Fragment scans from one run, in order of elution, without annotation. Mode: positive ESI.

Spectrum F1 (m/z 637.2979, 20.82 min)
(301.1418 35) / (393.0823 46) / (525.1747 60) / (581.2352 522) / (581.4938 29) / (582.2525 186) / (583.2653 58) / (637.3047 999)

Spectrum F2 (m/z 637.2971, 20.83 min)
(147.1105 28) / (337.0228 27) / (351.1711 30) / (393.0996 56) / (469.1108 28) / (501.7833 32) / (525.1759 136) / (526.1773 38) / (581.2401 744) / (581.4340 33) / (582.2419 202) / (583.2473 64) / (583.3726 27) / (637.3011 999)

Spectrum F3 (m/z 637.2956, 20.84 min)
(337.0268 27) / (393.0886 27) / (394.1196 25) / (449.1403 22) / (525.1824 71) / (526.1808 35) / (527.1566 28) / (581.2381 671) / (581.4281 20) / (582.2408 309) / (583.2271 49) / (637.3047 999)

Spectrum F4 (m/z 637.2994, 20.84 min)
(239.0383 29) / (393.0817 54) / (525.1692 52) / (525.2767 19) / (526.1708 25) / (581.2405 767) / (582.2416 256) / (583.2394 37) / (583.3492 18) / (637.3043 999)

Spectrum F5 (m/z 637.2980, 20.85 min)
(240.0609 20) / (393.0789 44) / (525.1838 84) / (526.1885 22) / (580.7030 18) / (581.2384 740) / (582.2451 285) / (583.2382 37) / (583.2717 39) / (637.3049 999)

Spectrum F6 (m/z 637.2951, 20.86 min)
(295.1161 27) / (337.0313 27) / (393.0820 64) / (419.4350 21) / (525.1903 97) / (526.2043 29) / (527.2343 25) / (581.2409 729) / (582.2448 250) / (582.5072 22) / (583.2493 65) / (637.3031 999)

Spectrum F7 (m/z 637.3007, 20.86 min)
(393.0808 48) / (525.1650 77) / (525.2474 31) / (526.3337 23) / (581.2394 759) / (582.2469 294) / (583.2524 60) / (587.5457 25) / (637.3051 999)

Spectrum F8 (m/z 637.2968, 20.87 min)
(277.1684 27) / (393.0809 52) / (393.2627 28) / (466.5572 28) / (525.1761 66) / (525.2969 28) / (526.1896 69) / (581.2411 871) / (581.4208 29) / (582.2507 214) / (582.3754 29) / (583.2490 77) / (584.3707 34) / (637.3055 999)

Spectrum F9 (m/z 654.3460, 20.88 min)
(261.0975 31) / (267.8654 38) / (517.9187 33) / (581.2347 301) / (581.4388 30) / (582.2471 94) / (583.2352 36) / (637.3010 999) / (637.4915 52) / (638.3103 397) / (638.4911 46) / (639.3159 121)

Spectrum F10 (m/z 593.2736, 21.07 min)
(153.0929 47) / (218.2198 36) / (460.2312 37) / (591.2499 34) / (593.2778 999)

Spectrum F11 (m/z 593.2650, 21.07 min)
(232.1556 29) / (455.2754 23) / (593.2726 999)

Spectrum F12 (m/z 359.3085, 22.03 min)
(67.0549 165) / (69.0700 147) / (71.0850 753) / (81.0689 388) / (83.0854 300) / (85.0997 999) / (95.0843 884) / (97.1042 325) / (99.1164 186) / (109.0996 335) / (111.1168 150) / (123.1198 162) / (137.1353 165) / (267.2698 268)

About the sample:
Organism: Eremophila compacta
Instrument: micrOTOF-Q II
Phylogenetic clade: h10
Setting: eremean
Material: leaf extract
Dataset: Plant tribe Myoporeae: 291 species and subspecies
